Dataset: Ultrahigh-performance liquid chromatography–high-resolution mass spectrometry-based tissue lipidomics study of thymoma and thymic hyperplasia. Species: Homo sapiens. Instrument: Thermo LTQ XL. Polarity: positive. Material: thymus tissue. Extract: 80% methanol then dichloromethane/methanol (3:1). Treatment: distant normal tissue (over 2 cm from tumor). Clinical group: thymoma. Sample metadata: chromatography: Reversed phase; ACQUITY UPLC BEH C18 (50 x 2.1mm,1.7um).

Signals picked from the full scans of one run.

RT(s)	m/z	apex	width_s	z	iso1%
955	174.127	3.8e3	70	-	-
955	878.777	3.7e3	20	-	-
955	758.634	3.1e3	26	-	-
955	305.078	3.1e3	42	-	-
955	952.812	2.8e3	9	-	-
955	431.382	2.7e3	35	-	-
955	223.075	2.4e3	4	-	-
956	936.819	5.2e4	11	1	52
956	894.809	1.2e4	18	-	-
956	802.688	8.5e3	14	-	-
956	776.672	8.0e3	14	1	43
956	500.516	6.2e3	5	-	-
956	988.849	5.5e3	13	-	-
956	768.693	4.7e3	9	-	-
956	119.089	4.6e3	34	-	-
956	636.663	3.6e3	8	-	-
956	854.705	2.9e3	18	-	-
956	913.742	2.8e3	13	-	-
956	514.532	2.8e3	5	-	-
957	738.658	4.1e4	12	1	39
957	630.616	3.4e4	28	1	46
957	866.777	8.9e3	24	-	-
957	280.263	3.4e3	56	-	-
957	273.253	2.8e3	56	-	-
957	146.172	2.7e3	42	-	-
957	722.662	2.5e3	22	-	-
958	962.834	3.9e4	10	1	60
958	696.646	5.2e3	16	-	-
958	744.617	2.9e3	11	-	-
959	878.756	1.4e4	6	1	53
959	604.600	1.1e4	34	-	-
959	815.687	1.0e4	6	-	-
959	989.852	4.7e3	15	1	46
959	118.122	4.6e3	68	-	-
959	166.086	3.7e3	84	-	-
959	769.627	3.1e3	11	-	-
959	724.678	2.6e3	13	-	-
959	975.802	2.4e3	13	-	-
960	416.371	5.1e3	24	-	-
960	228.195	3.9e3	115	-	-
